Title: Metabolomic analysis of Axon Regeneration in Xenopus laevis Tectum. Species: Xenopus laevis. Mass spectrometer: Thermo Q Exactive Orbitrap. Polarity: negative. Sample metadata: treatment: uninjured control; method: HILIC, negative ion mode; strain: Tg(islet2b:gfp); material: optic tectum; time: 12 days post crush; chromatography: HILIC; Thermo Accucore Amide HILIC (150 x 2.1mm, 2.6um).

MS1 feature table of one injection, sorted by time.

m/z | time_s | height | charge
345.1838 | 191 | 3.9e4 | 1
105.0182 | 191 | 3.7e4 | -
248.8025 | 191 | 2.2e4 | -
239.7604 | 191 | 1.7e4 | -
158.8701 | 191 | 1.3e4 | -
85.9984 | 191 | 1.3e4 | -
214.8328 | 191 | 1.3e4 | -
312.9732 | 191 | 1.2e4 | -
536.0658 | 191 | 1.2e4 | -
92.9269 | 191 | 1.1e4 | -
139.8961 | 191 | 1.0e4 | -
218.9860 | 191 | 9.9e3 | -
443.6786 | 191 | 8.2e3 | -
244.8069 | 192 | 7.3e4 | -
312.7316 | 192 | 3.4e4 | 1
208.9876 | 192 | 3.3e4 | -
118.0036 | 192 | 2.8e4 | -
164.0041 | 192 | 2.3e4 | -
275.8245 | 192 | 1.5e4 | -
362.9701 | 192 | 1.4e4 | -
316.7269 | 192 | 1.3e4 | -
200.9976 | 192 | 1.3e4 | -
98.9057 | 192 | 1.1e4 | -
245.8950 | 192 | 9.0e3 | -
432.0970 | 192 | 8.1e3 | -
193.8152 | 193 | 2.3e5 | -
336.0783 | 193 | 2.2e5 | 1
186.1032 | 193 | 1.9e5 | -
205.8394 | 193 | 1.7e5 | -
138.8593 | 193 | 1.7e5 | -
159.8687 | 193 | 1.4e5 | -
207.8365 | 193 | 1.4e5 | -
125.8993 | 193 | 1.2e5 | -
191.8546 | 193 | 1.1e5 | -
305.9637 | 193 | 1.0e5 | 1
165.0005 | 193 | 9.9e4 | -
381.1607 | 193 | 9.8e4 | 1
391.1896 | 193 | 8.7e4 | 1
125.8981 | 193 | 8.3e4 | -
246.8052 | 193 | 7.3e4 | -
386.0752 | 193 | 7.1e4 | -
119.9460 | 193 | 7.1e4 | -
178.8150 | 193 | 6.5e4 | -
224.8268 | 193 | 6.4e4 | -
158.8460 | 193 | 6.3e4 | -
222.8297 | 193 | 6.2e4 | -
180.8991 | 193 | 6.2e4 | -
277.1310 | 193 | 6.0e4 | 1
218.8170 | 193 | 6.0e4 | -
220.8141 | 193 | 5.9e4 | -
189.9312 | 193 | 5.7e4 | -
249.0996 | 193 | 5.5e4 | -
170.8703 | 193 | 4.9e4 | -
263.1154 | 193 | 4.9e4 | 1
118.0136 | 193 | 4.7e4 | -
139.0011 | 193 | 4.6e4 | -
255.8224 | 193 | 4.5e4 | -
209.8335 | 193 | 4.0e4 | -
146.9378 | 193 | 3.9e4 | -
109.9985 | 193 | 3.9e4 | -
260.1408 | 193 | 3.5e4 | -
314.1128 | 193 | 3.5e4 | 1
309.9588 | 193 | 3.5e4 | -
166.8326 | 193 | 3.4e4 | -
172.8673 | 193 | 3.2e4 | -
180.8781 | 193 | 3.1e4 | -
207.9184 | 193 | 3.1e4 | -
236.0809 | 193 | 3.0e4 | -
141.8673 | 193 | 3.0e4 | -
243.8995 | 193 | 2.8e4 | -
236.0960 | 193 | 2.8e4 | -
161.8751 | 193 | 2.8e4 | -
408.1797 | 193 | 2.6e4 | 1
243.7554 | 193 | 2.5e4 | -
167.9312 | 193 | 2.5e4 | -
94.0035 | 193 | 2.4e4 | -
226.8239 | 193 | 2.3e4 | -
212.8844 | 193 | 2.3e4 | -
241.7581 | 193 | 2.2e4 | -
182.8963 | 193 | 2.2e4 | -
110.9990 | 193 | 2.1e4 | -
222.8113 | 193 | 2.0e4 | -
310.7336 | 193 | 2.0e4 | -
163.9075 | 193 | 2.0e4 | -
267.7484 | 193 | 1.9e4 | -
121.0034 | 193 | 1.9e4 | -
439.6848 | 193 | 1.9e4 | -
192.9285 | 193 | 1.7e4 | -
148.9057 | 193 | 1.7e4 | -
104.9528 | 193 | 1.6e4 | -
273.8275 | 193 | 1.6e4 | -
180.9230 | 193 | 1.6e4 | -
173.0938 | 193 | 1.6e4 | -
177.8442 | 193 | 1.4e4 | -
215.8683 | 193 | 1.3e4 | -
296.9978 | 193 | 1.3e4 | -
300.9798 | 193 | 1.3e4 | -
186.8972 | 193 | 1.3e4 | -
107.9847 | 193 | 1.3e4 | -
231.9316 | 193 | 1.2e4 | -
179.8410 | 193 | 1.2e4 | -
188.9327 | 193 | 1.2e4 | -
145.9409 | 193 | 1.2e4 | -
157.9669 | 193 | 1.1e4 | -
140.9119 | 193 | 1.1e4 | -
286.7413 | 193 | 1.1e4 | -
257.9193 | 193 | 1.1e4 | -
235.9989 | 193 | 1.0e4 | -
138.0047 | 193 | 1.0e4 | -
265.7504 | 193 | 1.0e4 | -
199.8866 | 193 | 9.6e3 | -
141.0198 | 193 | 9.1e3 | -
326.9039 | 193 | 8.9e3 | -
183.8478 | 193 | 8.8e3 | -
112.9977 | 193 | 8.6e3 | -
163.8463 | 193 | 8.2e3 | -
165.9058 | 193 | 8.2e3 | -
190.9281 | 194 | 1.9e5 | -
352.0731 | 194 | 1.3e5 | 1
180.9726 | 194 | 1.1e5 | -
129.9749 | 194 | 1.0e5 | -
173.0845 | 194 | 1.0e5 | -
128.9587 | 194 | 8.9e4 | -
146.9652 | 194 | 7.9e4 | -
185.8653 | 194 | 6.4e4 | -
176.8168 | 194 | 5.0e4 | -
328.1284 | 194 | 4.6e4 | -
300.0971 | 194 | 4.1e4 | 1
127.8964 | 194 | 3.9e4 | -
142.8958 | 194 | 3.8e4 | -
418.0815 | 194 | 3.7e4 | 1
135.9701 | 194 | 3.7e4 | -
241.8991 | 194 | 3.5e4 | -
436.0719 | 194 | 3.4e4 | 1
159.8780 | 194 | 3.3e4 | -
258.9163 | 194 | 3.2e4 | -
248.9735 | 194 | 2.9e4 | -
146.9075 | 194 | 2.8e4 | -
105.9593 | 194 | 2.6e4 | -
161.8417 | 194 | 2.3e4 | -
287.0785 | 194 | 2.2e4 | -
143.8643 | 194 | 2.0e4 | -
179.9023 | 194 | 2.0e4 | -
219.8552 | 194 | 1.9e4 | -
137.9936 | 194 | 1.9e4 | -
196.9467 | 194 | 1.8e4 | -
368.0844 | 194 | 1.8e4 | -
212.8345 | 194 | 1.7e4 | -
248.8873 | 194 | 1.7e4 | -
170.9436 | 194 | 1.7e4 | -
229.7910 | 194 | 1.6e4 | -
172.0652 | 194 | 1.5e4 | -
172.1109 | 194 | 1.5e4 | -
180.8118 | 194 | 1.4e4 | -
144.8940 | 194 | 1.4e4 | -
144.8928 | 194 | 1.2e4 | -
150.9408 | 194 | 1.2e4 | -
269.7463 | 194 | 1.1e4 | -
126.8800 | 194 | 1.1e4 | -
346.8722 | 194 | 1.0e4 | -
110.9747 | 194 | 9.6e3 | -
238.8583 | 194 | 9.6e3 | -
145.9490 | 194 | 8.8e3 | -
182.8100 | 194 | 8.4e3 | -
364.1099 | 194 | 8.2e3 | -
248.9608 | 195 | 5.7e4 | -
177.8649 | 197 | 1.1e4 | -
148.9517 | 198 | 2.1e4 | -
107.9927 | 200 | 1.1e5 | -
173.0845 | 200 | 6.4e4 | -
102.9557 | 200 | 3.6e4 | -
146.9651 | 200 | 3.4e4 | -
185.8652 | 200 | 3.4e4 | -
224.9826 | 200 | 3.1e4 | -
142.8958 | 200 | 3.1e4 | -
119.9460 | 200 | 2.9e4 | -
155.9698 | 200 | 2.7e4 | -
300.0971 | 200 | 2.5e4 | -
408.1797 | 200 | 1.7e4 | -
109.9985 | 200 | 1.7e4 | -
789.4162 | 200 | 1.2e4 | -
241.8990 | 202 | 1.6e4 | -
215.8683 | 202 | 1.6e4 | -
217.8654 | 202 | 1.5e4 | -
203.8441 | 202 | 1.3e4 | -
235.9261 | 204 | 1.1e5 | 1
91.0044 | 204 | 5.9e4 | -
209.8335 | 204 | 4.3e4 | -
194.9882 | 204 | 3.3e4 | -
249.9419 | 204 | 3.0e4 | -
225.8972 | 204 | 1.9e4 | -
197.8894 | 204 | 1.5e4 | -
227.8943 | 204 | 8.7e3 | -
233.9308 | 205 | 9.8e3 | -
84.9500 | 206 | 1.3e5 | -
205.8394 | 207 | 1.8e5 | -
207.8365 | 207 | 1.6e5 | -
138.8592 | 207 | 1.5e5 | -
391.1896 | 207 | 1.2e5 | 1
180.8991 | 207 | 1.1e5 | -
156.0560 | 207 | 1.1e5 | -
198.8081 | 207 | 1.0e5 | -
128.9587 | 207 | 8.9e4 | -
170.8703 | 207 | 8.7e4 | -
260.1408 | 207 | 7.5e4 | 1
159.8687 | 207 | 7.3e4 | -
191.8547 | 207 | 7.0e4 | -
345.1839 | 207 | 6.7e4 | -
189.9311 | 207 | 6.6e4 | -
185.8653 | 207 | 5.7e4 | -
166.8326 | 207 | 5.5e4 | -
172.8672 | 207 | 5.3e4 | -
146.9378 | 207 | 4.9e4 | -
224.8034 | 207 | 4.7e4 | -
180.9726 | 207 | 4.6e4 | -
182.8962 | 207 | 3.4e4 | -
293.0898 | 207 | 3.1e4 | -
270.0656 | 207 | 3.0e4 | -
218.8171 | 207 | 3.0e4 | -
309.9589 | 207 | 2.9e4 | -
137.0082 | 207 | 2.9e4 | -
321.1032 | 207 | 2.8e4 | -
136.9089 | 207 | 2.6e4 | -
220.8142 | 207 | 2.6e4 | -
119.9460 | 207 | 2.5e4 | -
204.9438 | 207 | 2.5e4 | -
129.9749 | 207 | 2.4e4 | -
258.9162 | 207 | 2.3e4 | -
248.9608 | 207 | 2.3e4 | -
188.9327 | 207 | 2.2e4 | -
243.7554 | 207 | 2.1e4 | -
195.8055 | 207 | 2.1e4 | -
141.8672 | 207 | 2.0e4 | -
231.9317 | 207 | 2.0e4 | -
118.9298 | 207 | 1.9e4 | -
129.0548 | 207 | 1.9e4 | -
135.0749 | 207 | 1.9e4 | -
192.9285 | 207 | 1.8e4 | -
257.0471 | 207 | 1.8e4 | -
264.1358 | 207 | 1.8e4 | -
248.8873 | 207 | 1.8e4 | -
128.8771 | 207 | 1.7e4 | -
220.1002 | 207 | 1.6e4 | -
238.8582 | 207 | 1.5e4 | -
167.9313 | 207 | 1.5e4 | -
157.8624 | 207 | 1.3e4 | -
87.7211 | 207 | 1.0e4 | -
223.8495 | 207 | 9.2e3 | -
172.9406 | 207 | 9.0e3 | -
206.9724 | 207 | 8.8e3 | -
84.9500 | 210 | 1.2e5 | -
92.9269 | 210 | 1.7e4 | -
112.9824 | 211 | 2.7e4 | -
105.0182 | 212 | 1.1e5 | -
102.9557 | 212 | 3.0e4 | -
219.8552 | 212 | 2.9e4 | -
221.8523 | 212 | 2.8e4 | -
198.8081 | 213 | 1.4e5 | -
158.8460 | 213 | 1.2e5 | -
156.0560 | 213 | 1.1e5 | -
391.1895 | 213 | 1.1e5 | 1
259.8165 | 213 | 9.7e4 | -
138.8593 | 213 | 9.7e4 | -
196.8110 | 213 | 9.5e4 | 1
128.9587 | 213 | 7.4e4 | -
345.1839 | 213 | 6.8e4 | -
135.9701 | 213 | 5.1e4 | -
293.0897 | 213 | 5.0e4 | -
383.1576 | 213 | 4.1e4 | 1
197.8030 | 213 | 3.5e4 | -
197.8027 | 213 | 3.4e4 | -
140.9119 | 213 | 3.1e4 | -
231.0711 | 213 | 3.0e4 | -
119.9460 | 213 | 2.7e4 | -
159.8445 | 213 | 2.7e4 | -
439.6849 | 213 | 2.7e4 | -
135.0749 | 213 | 2.6e4 | -
139.0011 | 213 | 2.6e4 | -
118.9298 | 213 | 2.5e4 | -
182.0221 | 213 | 2.4e4 | -
167.9312 | 213 | 2.2e4 | -
258.8193 | 213 | 2.1e4 | -
443.6789 | 213 | 2.0e4 | -
125.8993 | 213 | 1.9e4 | -
256.8222 | 213 | 1.9e4 | -
142.9090 | 213 | 1.7e4 | -
164.0041 | 213 | 1.7e4 | -
108.9009 | 213 | 1.6e4 | -
138.0188 | 213 | 1.4e4 | -
288.0882 | 213 | 1.3e4 | -
395.1760 | 213 | 1.2e4 | -
233.1125 | 213 | 1.2e4 | -
467.7161 | 213 | 1.2e4 | -
132.8696 | 213 | 1.1e4 | -
218.0891 | 213 | 1.1e4 | -
180.8780 | 213 | 1.1e4 | -
261.8136 | 213 | 1.0e4 | -
469.7130 | 213 | 1.0e4 | -
126.9041 | 213 | 1.0e4 | -
405.2051 | 213 | 9.4e3 | -
184.0192 | 213 | 9.3e3 | -
116.9275 | 213 | 8.5e3 | -
87.7151 | 214 | 8.7e3 | -
172.0635 | 217 | 1.7e4 | -
92.9269 | 217 | 1.4e4 | -
117.0196 | 217 | 8.5e3 | -
193.8152 | 218 | 1.6e5 | -
339.2004 | 218 | 1.5e4 | -
197.8008 | 218 | 1.4e4 | -
498.2803 | 218 | 1.3e4 | -
199.8095 | 218 | 1.0e4 | -
172.0914 | 219 | 1.1e5 | -
159.8687 | 219 | 3.1e4 | -
172.1101 | 219 | 2.4e4 | -
172.0274 | 219 | 1.7e4 | -
172.1485 | 219 | 1.6e4 | -
189.8577 | 220 | 1.8e5 | -
158.8460 | 220 | 9.1e4 | -
144.9909 | 220 | 6.4e4 | -
126.9349 | 220 | 3.2e4 | -
226.9783 | 220 | 1.1e4 | -
594.3228 | 223 | 1.2e4 | -
381.1607 | 227 | 2.2e5 | -
158.9903 | 227 | 2.2e5 | -
128.9587 | 227 | 1.8e5 | -
156.0560 | 227 | 1.6e5 | 1
259.8167 | 227 | 1.4e5 | -
148.0067 | 227 | 1.4e5 | -
345.1840 | 227 | 1.0e5 | 1
221.8525 | 227 | 9.7e4 | -
219.8553 | 227 | 9.6e4 | -
159.8688 | 227 | 9.1e4 | -
203.7989 | 227 | 8.9e4 | -
180.9726 | 227 | 8.6e4 | -
383.1578 | 227 | 7.9e4 | 1
159.8446 | 227 | 7.6e4 | -
102.9558 | 227 | 7.6e4 | -
209.8336 | 227 | 7.4e4 | -
293.0897 | 227 | 7.0e4 | -
228.9941 | 227 | 6.7e4 | -
206.0127 | 227 | 6.4e4 | -
118.9299 | 227 | 6.3e4 | -
298.0969 | 227 | 6.2e4 | -
250.1119 | 227 | 6.1e4 | 1
328.1284 | 227 | 5.6e4 | -
222.0803 | 227 | 5.6e4 | -
231.0711 | 227 | 5.1e4 | -
92.9269 | 227 | 5.1e4 | -
158.9780 | 227 | 4.9e4 | -
236.0960 | 227 | 4.9e4 | -
182.0222 | 227 | 4.6e4 | -
110.9990 | 227 | 4.5e4 | -
300.0972 | 227 | 4.4e4 | -
140.9120 | 227 | 4.3e4 | -
110.8980 | 227 | 4.1e4 | -
94.9240 | 227 | 4.0e4 | -
108.9010 | 227 | 3.8e4 | -
248.9609 | 227 | 3.8e4 | -
169.8735 | 227 | 3.5e4 | -
243.7554 | 227 | 3.5e4 | -
314.1128 | 227 | 3.4e4 | -
165.8359 | 227 | 3.3e4 | -
153.9914 | 227 | 3.2e4 | -
162.9023 | 227 | 3.2e4 | -
256.8222 | 227 | 3.1e4 | -
253.8271 | 227 | 3.0e4 | -
300.0319 | 227 | 3.0e4 | -
138.0188 | 227 | 3.0e4 | -
177.8443 | 227 | 2.8e4 | -
131.0354 | 227 | 2.7e4 | -
148.9500 | 227 | 2.7e4 | -
179.8412 | 227 | 2.7e4 | -
257.0470 | 227 | 2.6e4 | -
142.9090 | 227 | 2.5e4 | -
188.8973 | 227 | 2.5e4 | -
129.0548 | 227 | 2.5e4 | -
120.9269 | 227 | 2.5e4 | -
223.8496 | 227 | 2.5e4 | -
224.0774 | 227 | 2.5e4 | -
144.9766 | 227 | 2.2e4 | -
119.9929 | 227 | 2.0e4 | -
156.8861 | 227 | 1.7e4 | -
115.0027 | 227 | 1.6e4 | -
879.1770 | 227 | 1.6e4 | -
238.0932 | 227 | 1.6e4 | -
133.0399 | 227 | 1.4e4 | -
146.0452 | 227 | 1.4e4 | -
423.2077 | 227 | 1.4e4 | -
208.9344 | 227 | 1.4e4 | -
318.0876 | 227 | 1.4e4 | -
252.0146 | 227 | 1.3e4 | -
272.0627 | 227 | 1.3e4 | -
302.0288 | 227 | 1.3e4 | -
145.9490 | 227 | 1.3e4 | -
125.8721 | 227 | 1.2e4 | -
467.7164 | 227 | 1.2e4 | -
409.1920 | 227 | 1.2e4 | -
130.9568 | 227 | 1.2e4 | -
335.9988 | 227 | 1.2e4 | -
433.2365 | 227 | 1.2e4 | -
